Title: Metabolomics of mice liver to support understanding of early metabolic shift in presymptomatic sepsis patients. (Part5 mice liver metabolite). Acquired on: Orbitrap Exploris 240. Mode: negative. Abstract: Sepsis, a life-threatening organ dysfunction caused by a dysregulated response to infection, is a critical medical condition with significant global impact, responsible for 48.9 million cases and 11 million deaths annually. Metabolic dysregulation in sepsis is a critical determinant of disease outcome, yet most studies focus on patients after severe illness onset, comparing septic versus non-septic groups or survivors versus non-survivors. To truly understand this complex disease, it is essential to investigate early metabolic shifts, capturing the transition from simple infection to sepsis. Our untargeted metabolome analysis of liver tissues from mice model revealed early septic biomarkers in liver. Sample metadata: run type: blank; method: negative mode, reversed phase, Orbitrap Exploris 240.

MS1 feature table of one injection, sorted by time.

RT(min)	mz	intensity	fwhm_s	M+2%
12.22	230.905	3.1e4	15	-
12.22	253.965	2.5e4	6	-
12.23	216.870	4.9e4	57	-
12.23	218.952	3.6e4	22	-
12.23	464.164	3.0e4	5	-
12.23	257.906	2.7e4	11	-
12.23	186.888	2.4e4	3	-
12.24	669.750	3.8e4	44	-
12.24	221.842	3.4e4	11	-
12.24	261.881	3.1e4	15	-
12.24	306.859	2.8e4	8	-
12.25	390.873	4.4e4	29	-
12.25	860.679	4.1e4	13	-
12.25	117.000	3.3e4	13	-
12.25	616.788	3.0e4	5	-
12.26	224.909	4.4e4	32	-
12.26	231.871	3.8e4	63	-
12.26	418.846	3.6e4	41	-
12.26	495.791	2.7e4	12	-
12.27	340.203	3.3e4	3	-
12.27	630.765	3.2e4	8	-
12.27	756.740	2.7e4	13	-
12.27	690.749	2.6e4	5	-
12.28	302.874	4.7e4	33	-
12.28	553.876	3.5e4	15	-
12.28	517.779	3.4e4	49	-
12.28	367.877	3.3e4	8	-
12.28	488.779	2.9e4	10	-
12.28	178.961	2.9e4	6	-
12.28	134.988	2.7e4	16	-
12.29	417.849	4.5e4	16	-
12.29	507.876	3.8e4	18	-
12.29	654.721	3.3e4	7	-
12.29	147.942	3.0e4	31	-
12.29	154.974	2.9e4	7	-
12.31	250.884	4.0e4	38	-
12.31	365.884	4.0e4	30	-
12.31	236.879	3.2e4	13	-
12.31	146.943	2.6e4	7	-
12.31	494.816	2.6e4	9	-
12.32	104.929	4.2e4	92	-
12.32	114.949	3.1e4	9	-
12.32	102.942	2.9e4	8	-
12.33	184.890	4.9e4	67	-
12.33	673.742	4.1e4	18	-
12.33	482.811	2.8e4	5	-
12.33	308.863	2.8e4	6	-
12.33	208.977	2.4e4	5	-
12.33	246.908	2.4e4	4	-
12.34	462.878	5.7e4	9	-
12.34	212.921	5.5e4	30	-
12.34	342.825	3.5e4	24	-
12.34	591.762	2.9e4	21	-
12.35	312.837	4.8e4	6	-
12.35	165.894	4.7e4	12	-
12.35	454.135	3.3e4	23	-
12.35	398.887	3.2e4	17	-
12.35	611.717	3.0e4	4	-
12.35	535.807	3.0e4	9	-
12.36	342.854	4.7e4	29	-
12.36	541.823	4.3e4	5	-
12.36	173.876	4.2e4	36	-
12.36	464.803	3.6e4	5	-
12.36	251.915	3.6e4	34	-
12.36	130.984	2.9e4	16	-
12.36	275.879	2.7e4	6	-
12.37	384.874	3.8e4	18	-
12.37	276.896	3.5e4	9	-
12.37	394.818	2.6e4	5	-
12.38	464.163	5.4e4	12	-
12.38	319.890	3.2e4	11	-
12.38	731.719	2.8e4	14	-
12.39	178.904	3.9e4	38	-
12.39	297.925	3.6e4	24	-
12.39	327.906	3.1e4	4	-
12.39	202.929	3.1e4	20	-
12.40	372.901	3.6e4	3	-
12.40	248.922	3.5e4	5	-
12.40	493.856	2.7e4	8	-
12.41	538.801	3.8e4	13	-
12.41	206.855	3.3e4	7	-
12.41	199.887	3.3e4	7	-
12.41	790.696	3.0e4	5	-
12.41	115.957	2.9e4	6	-
12.41	493.819	2.6e4	10	-
12.43	305.860	5.4e4	304	-
12.43	321.872	3.5e4	31	-
12.43	522.776	3.3e4	3	-
12.43	437.814	3.3e4	14	-
12.43	260.902	3.1e4	23	-
12.43	261.881	2.6e4	11	-
12.44	483.791	3.3e4	8	-
12.44	404.954	3.1e4	6	-
12.44	100.905	2.7e4	5	-
12.44	408.842	2.7e4	8	-
12.45	349.867	5.2e4	14	-
12.45	187.889	4.2e4	30	-
12.45	330.899	3.2e4	14	-
12.45	159.947	3.0e4	7	-
12.45	350.858	2.6e4	7	-
12.46	102.934	8.4e4	9	-
12.46	184.890	3.9e4	19	-
12.47	489.826	4.7e4	59	-
12.47	176.949	3.9e4	42	-
12.47	131.935	3.4e4	6	-
12.47	284.878	3.3e4	5	-
12.48	219.951	1.1e5	10	-
12.48	246.908	3.1e4	14	-
12.48	482.812	3.0e4	4	-
12.48	579.813	2.9e4	9	-
12.49	209.919	4.5e4	22	-
12.49	324.908	4.0e4	20	-
12.49	598.855	4.0e4	27	-
12.49	199.887	3.7e4	4	-
12.49	228.897	3.6e4	22	-
12.49	257.920	3.6e4	13	-
12.49	690.749	3.2e4	17	-
12.49	464.803	3.2e4	8	-
12.49	527.808	3.0e4	8	-
12.50	162.934	4.5e4	104	-
12.50	238.858	3.7e4	26	-
12.50	230.905	3.2e4	5	-
12.50	210.916	3.1e4	9	-
12.50	450.842	2.8e4	13	-
12.51	235.827	4.7e4	24	-
12.51	582.881	3.8e4	10	-
12.51	259.872	3.7e4	21	-
12.51	178.961	3.6e4	4	-
12.51	218.868	3.3e4	16	-
12.51	186.114	2.8e4	10	-
12.51	287.939	2.3e4	6	-
12.52	102.934	8.8e4	5	-
12.52	274.960	4.5e4	70	-
12.52	155.897	4.3e4	32	-
12.52	166.994	3.0e4	22	-
12.52	588.819	2.9e4	9	-
12.52	130.984	2.7e4	8	-
12.52	314.848	2.6e4	10	-
12.54	223.901	1.1e5	3	-
12.54	206.855	3.7e4	15	-
12.54	340.203	3.4e4	9	-
12.54	343.893	2.8e4	7	-
12.55	778.712	3.8e4	22	-
12.55	522.777	3.2e4	9	-
12.55	100.953	3.2e4	17	-
12.55	191.946	3.1e4	5	-
12.55	117.000	2.9e4	5	-
12.55	641.777	2.9e4	20	-
12.56	101.981	3.7e4	3	-
12.56	394.818	3.2e4	6	-
12.56	306.908	3.1e4	19	-
12.56	187.098	3.1e4	26	-
12.56	227.887	2.7e4	4	-
12.57	102.934	7.0e4	8	-
12.57	102.957	3.2e4	5	-
12.57	444.879	2.6e4	4	-
12.59	482.811	3.4e4	4	-
12.59	748.725	3.1e4	4	-
12.59	319.890	2.9e4	8	-
12.59	148.939	2.8e4	7	-
12.59	418.845	2.8e4	7	-
12.59	256.921	2.4e4	5	-
12.60	611.717	2.7e4	6	-
12.60	498.850	2.6e4	5	-
12.61	165.894	5.8e4	11	-
12.61	230.905	3.5e4	8	-
12.61	203.074	3.3e4	14	-
12.62	256.868	4.0e4	31	-
12.62	466.795	3.5e4	7	-
12.62	214.880	3.1e4	13	-
12.62	306.860	2.8e4	11	-
12.62	553.876	2.6e4	15	-
12.63	327.906	3.4e4	18	-
12.63	117.000	2.9e4	7	-
12.65	393.894	4.5e4	47	-
12.65	325.906	3.7e4	18	-
12.65	507.876	3.6e4	11	-
12.65	222.841	3.5e4	11	-
12.65	538.801	3.1e4	13	-
12.65	500.784	2.7e4	6	-
12.66	199.894	3.4e4	9	-
12.66	324.846	3.1e4	10	-
12.66	262.858	2.9e4	7	-
12.67	191.932	4.8e4	28	-
12.67	519.778	4.5e4	30	-
12.67	384.874	3.2e4	20	-
12.67	398.887	2.7e4	3	-
12.68	219.951	1.1e5	11	-
12.68	464.164	3.8e4	11	-
12.68	154.974	3.6e4	27	-
12.68	157.863	3.6e4	40	-
12.68	455.786	2.9e4	11	-
12.69	318.798	4.7e4	108	-
12.69	407.879	4.0e4	7	-
12.70	550.799	3.3e4	13	-
12.70	123.911	3.0e4	9	-
12.70	348.839	3.0e4	9	-
12.70	215.862	2.7e4	4	-
12.71	579.814	3.5e4	5	-
12.71	437.814	3.4e4	24	-
12.71	450.842	2.7e4	5	-
12.71	426.103	2.6e4	8	-
12.71	744.785	2.6e4	7	-
12.72	266.896	4.5e4	15	-
12.72	294.880	4.4e4	38	-
12.72	426.829	4.1e4	20	-
12.72	257.920	3.8e4	11	-
12.72	452.923	3.6e4	32	-
12.72	114.949	3.5e4	26	-
12.72	203.074	3.5e4	5	-
12.72	318.872	3.4e4	5	-
12.72	414.851	3.3e4	18	-
12.72	403.850	3.2e4	7	-
12.72	679.705	3.0e4	15	-
12.72	227.887	2.7e4	10	-
12.72	498.850	2.4e4	5	-
12.73	556.720	3.9e4	13	-
12.73	141.936	3.7e4	26	-
12.73	541.824	3.2e4	23	-
12.73	147.939	3.1e4	24	-
12.73	748.724	2.6e4	5	-
12.74	251.938	4.6e4	147	-
12.74	195.855	3.6e4	3	-
12.74	535.807	2.7e4	8	-
12.74	220.945	2.6e4	5	-
12.74	336.846	2.5e4	9	-
12.74	654.720	2.4e4	5	-
12.76	468.816	4.0e4	13	-
12.76	147.935	3.9e4	48	-
12.76	225.799	3.3e4	4	-
12.76	236.879	3.1e4	5	-
12.76	344.864	3.0e4	45	-
12.76	197.808	2.7e4	6	-
12.76	179.903	2.6e4	8	-
12.78	248.922	3.8e4	17	-
12.78	131.935	3.6e4	6	-
12.79	219.951	1.1e5	3	-
12.79	496.790	5.5e4	13	-
12.79	292.883	3.5e4	51	-
12.79	306.924	3.3e4	7	-
12.80	290.890	4.5e4	11	-
12.80	657.717	3.9e4	4	-
12.80	860.677	3.3e4	7	-
12.80	756.739	3.2e4	5	-
12.80	126.905	2.9e4	7	-
12.81	228.897	3.5e4	24	-
12.81	553.876	3.2e4	5	-
12.81	260.902	3.2e4	5	-
12.81	257.913	2.5e4	3	-
12.82	102.934	9.1e4	10	-
12.82	288.936	4.8e4	116	-
12.82	463.891	3.6e4	15	-
12.82	246.908	3.3e4	13	-
12.82	348.839	3.0e4	5	-
12.83	611.717	3.8e4	9	-
12.83	276.896	3.5e4	15	-
12.83	199.894	3.3e4	11	-
12.84	131.944	4.3e4	14	-
12.84	142.929	3.7e4	18	-
12.84	199.851	3.6e4	6	-
12.84	678.797	2.9e4	11	-
12.85	306.908	3.3e4	17	-
12.85	191.946	3.0e4	16	-
12.85	204.897	3.0e4	5	-
12.85	214.880	2.9e4	5	-
12.85	556.720	2.7e4	3	-
12.85	117.000	2.5e4	4	-
12.85	209.928	2.4e4	5	-
12.87	193.997	3.8e4	5	-
12.87	172.894	3.4e4	4	-
12.87	598.854	3.2e4	3	-
12.87	641.776	2.7e4	12	-
12.87	192.890	2.5e4	7	-
12.87	186.113	2.5e4	9	-
12.88	260.917	5.3e4	51	-
12.88	325.907	4.0e4	6	-
12.88	679.705	2.6e4	6	-
12.88	174.961	2.4e4	4	-
12.90	270.971	4.8e4	58	-
12.90	216.870	3.9e4	31	-
12.90	101.981	3.2e4	7	-
12.90	152.978	2.7e4	7	-
12.91	186.853	3.7e4	9	-
12.91	690.750	3.0e4	20	-
12.91	244.884	3.0e4	11	-
12.92	624.708	4.2e4	47	-
12.92	178.961	3.9e4	18	-
12.92	193.839	2.8e4	7	-
12.92	330.899	2.6e4	18	-
12.93	738.767	4.9e4	83	-
12.93	372.901	4.6e4	11	-
12.93	748.723	3.7e4	6	-
12.93	284.878	3.6e4	7	-
12.93	265.148	3.5e4	11	-
12.93	155.897	3.1e4	20	-
12.94	201.867	5.7e4	38	-
12.94	235.827	4.1e4	12	-
12.94	672.780	4.1e4	22	-
12.94	597.790	3.5e4	5	-
12.94	130.984	3.3e4	18	-
12.94	120.908	3.0e4	5	-
12.94	336.846	2.7e4	5	-
12.95	204.018	4.6e4	57	-
12.95	561.865	3.8e4	25	-
12.95	166.994	3.6e4	20	-
12.95	290.890	3.3e4	7	-
12.95	657.717	3.1e4	14	-
12.95	257.920	3.0e4	7	-
12.95	260.902	3.0e4	8	-
12.96	754.740	5.9e4	28	-
12.96	176.949	4.7e4	65	-
12.96	209.919	4.0e4	6	-
12.96	468.816	3.8e4	38	-
12.96	324.846	3.7e4	13	-
12.96	178.904	3.3e4	9	-
12.96	325.907	3.1e4	7	-
12.98	218.868	3.3e4	18	-
12.98	208.977	2.9e4	11	-
12.99	417.849	4.5e4	14	-
12.99	556.720	4.2e4	24	-
12.99	112.988	4.0e4	7	-
12.99	679.705	3.6e4	3	-
12.99	119.033	3.4e4	9	-
13.00	349.903	5.3e4	62	-
13.00	426.829	3.9e4	10	-
13.00	385.163	3.2e4	8	-
13.00	187.098	2.7e4	11	-
13.00	191.946	2.7e4	10	-
13.01	454.135	1.0e5	7	-
13.01	456.132	6.9e4	7	-
13.02	539.825	3.5e4	6	-
13.02	206.855	3.3e4	42	-
13.02	466.161	3.3e4	4	-
13.02	276.896	3.0e4	8	-
13.02	766.695	2.5e4	6	-
13.03	464.164	9.8e4	9	-
13.03	214.880	2.9e4	8	-
13.04	257.920	4.0e4	14	-
13.04	266.897	3.7e4	14	-
13.04	231.871	3.6e4	4	-
13.04	372.901	3.6e4	7	-
13.04	348.839	3.1e4	8	-
13.04	214.926	2.6e4	5	-
13.05	186.853	2.6e4	7	-
13.05	173.876	2.6e4	8	-
13.06	219.951	9.0e4	3	-
13.06	550.799	3.4e4	20	-
13.06	209.928	3.2e4	12	-
13.06	672.779	3.1e4	4	-
13.06	342.825	3.0e4	8	-
13.06	507.876	2.8e4	7	-
13.06	494.816	2.5e4	7	-
13.07	619.767	5.2e4	29	-
13.07	544.819	3.8e4	18	-
13.07	186.934	3.6e4	13	-
13.07	463.890	3.5e4	26	-
13.07	220.945	3.4e4	4	-
13.07	557.813	3.1e4	9	-
13.09	328.891	2.5e4	3	-
13.10	228.897	4.0e4	5	-
13.10	535.807	3.1e4	9	-
13.10	363.882	2.8e4	5	-
13.11	219.951	1.0e5	7	-
13.11	259.872	4.5e4	13	-
13.11	778.711	3.7e4	27	-
13.11	146.884	3.4e4	31	-
13.11	165.894	3.3e4	18	-
13.12	437.814	4.0e4	11	-
13.12	474.781	3.7e4	26	-
13.12	86.947	3.5e4	3	-
13.12	426.103	3.1e4	10	-
13.12	482.811	2.5e4	21	-
13.13	175.962	7.2e4	114	-
13.13	305.870	4.0e4	60	-
13.13	488.779	4.0e4	11	-
13.13	171.947	4.0e4	28	-
13.13	168.836	3.6e4	9	-
13.13	793.691	3.4e4	17	-
13.13	350.858	3.4e4	15	-
13.13	186.888	2.6e4	6	-
13.14	464.803	4.0e4	36	-
13.14	367.877	3.9e4	31	-
13.14	355.849	3.8e4	20	-
13.14	611.718	3.5e4	4	-
13.14	117.000	3.3e4	21	-
13.14	324.846	3.3e4	7	-
13.14	369.877	2.7e4	5	-
13.15	89.941	4.5e4	89	-
13.15	407.879	3.9e4	28	-
13.15	193.839	3.4e4	8	-
13.15	517.779	3.4e4	5	-
13.15	285.909	2.4e4	7	-
13.16	184.890	3.8e4	36	-
13.16	238.858	3.7e4	37	-
13.16	244.884	3.7e4	16	-
13.16	290.890	3.3e4	17	-
13.16	641.776	3.2e4	6	-
13.16	318.799	3.1e4	4	-
13.16	336.846	2.7e4	7	-
13.17	308.864	4.2e4	32	-
